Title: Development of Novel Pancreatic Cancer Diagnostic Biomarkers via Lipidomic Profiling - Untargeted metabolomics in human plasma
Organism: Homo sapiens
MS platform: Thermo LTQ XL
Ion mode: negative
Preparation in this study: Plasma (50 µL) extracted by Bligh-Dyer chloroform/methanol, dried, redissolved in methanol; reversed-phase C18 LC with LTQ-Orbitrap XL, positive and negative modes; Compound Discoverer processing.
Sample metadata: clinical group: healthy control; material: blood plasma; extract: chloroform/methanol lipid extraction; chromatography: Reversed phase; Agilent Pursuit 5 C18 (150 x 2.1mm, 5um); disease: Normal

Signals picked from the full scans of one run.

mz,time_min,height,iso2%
91.004,0.33,3.0e5,-
91.004,0.57,6.4e5,-
170.944,0.57,7.3e4,-
162.982,0.65,5.3e4,-
132.867,0.72,5.5e4,-
91.004,0.97,5.5e5,-
162.982,0.97,8.3e4,-
162.839,1.05,7.7e5,-
160.842,1.05,7.6e5,-
197.807,1.05,3.9e5,-
195.810,1.05,2.9e5,-
199.804,1.05,1.9e5,-
94.925,1.09,1.8e6,-
150.886,1.09,1.3e6,-
152.883,1.09,1.3e6,-
268.800,1.09,9.4e5,-
210.842,1.09,7.2e5,-
266.803,1.09,5.8e5,-
208.845,1.09,5.8e5,-
270.797,1.09,5.7e5,-
154.880,1.09,3.9e5,-
284.774,1.09,3.6e5,-
108.902,1.09,3.5e5,-
212.839,1.09,3.5e5,-
96.922,1.09,3.4e5,-
215.032,1.11,2.4e6,-
217.029,1.11,7.7e5,-
278.828,1.11,2.9e5,-
160.915,1.12,4.6e5,-
220.870,1.12,3.4e5,-
218.873,1.12,3.4e5,-
162.912,1.12,3.0e5,-
92.928,1.13,1.5e6,-
104.954,1.13,6.6e5,-
91.004,1.13,5.6e5,-
230.899,1.17,2.4e5,-
179.056,1.19,1.2e6,-
225.061,1.19,1.0e6,-
209.066,1.22,2.7e5,-
170.944,1.23,5.1e5,-
228.902,1.23,4.5e5,-
102.957,1.23,1.8e6,-
112.985,1.25,2.8e6,-
180.972,1.25,5.2e5,-
238.931,1.25,5.1e5,-
248.959,1.25,4.0e5,-
128.959,1.25,2.9e5,-
157.011,1.27,5.2e5,-
89.024,1.27,4.7e5,-
269.087,1.30,5.8e5,-
146.983,1.30,4.9e5,-
201.037,1.30,1.8e5,-
103.040,1.31,1.9e5,-
187.041,1.32,3.4e5,-
167.021,1.34,3.7e5,-
210.841,1.34,1.8e5,-
208.844,1.34,1.4e5,-
266.803,1.34,1.1e5,-
150.886,1.35,3.2e5,-
152.883,1.35,3.0e5,-
268.800,1.35,1.9e5,-
108.902,1.35,1.4e5,-
367.157,1.39,3.8e5,-
369.172,1.47,1.7e5,-
197.807,1.49,5.7e5,-
199.804,1.49,2.7e5,-
154.907,1.50,1.3e5,-
410.220,1.74,3.1e6,30
160.842,1.74,1.3e6,-
162.839,1.74,1.3e6,-
343.993,1.74,8.8e5,-
164.836,1.74,4.0e5,-
420.249,1.79,1.8e6,-
374.243,1.79,2.0e5,-
91.004,1.80,4.6e5,-
195.810,1.82,4.3e5,-
239.091,1.83,2.7e5,-
154.898,1.95,8.7e4,-
210.842,1.96,9.4e4,-
268.800,1.96,8.9e4,-
293.174,2.10,5.6e5,-
329.151,2.10,2.4e5,-
191.107,2.12,1.0e5,-
212.978,2.24,3.1e5,-
168.989,2.24,1.5e5,-
271.833,2.24,1.4e5,-
390.238,2.24,1.2e5,-
219.844,2.24,1.1e5,-
233.860,2.24,1.0e5,-
164.836,2.25,1.8e5,-
91.004,2.31,7.2e5,-
257.818,2.31,1.9e5,-
255.821,2.31,1.7e5,-
269.836,2.31,1.4e5,-
164.927,2.31,1.3e5,-
104.954,2.45,2.2e5,-
89.024,2.45,1.0e5,-
164.927,2.45,1.0e5,-
160.915,2.45,9.7e4,-
267.122,2.52,7.2e4,-
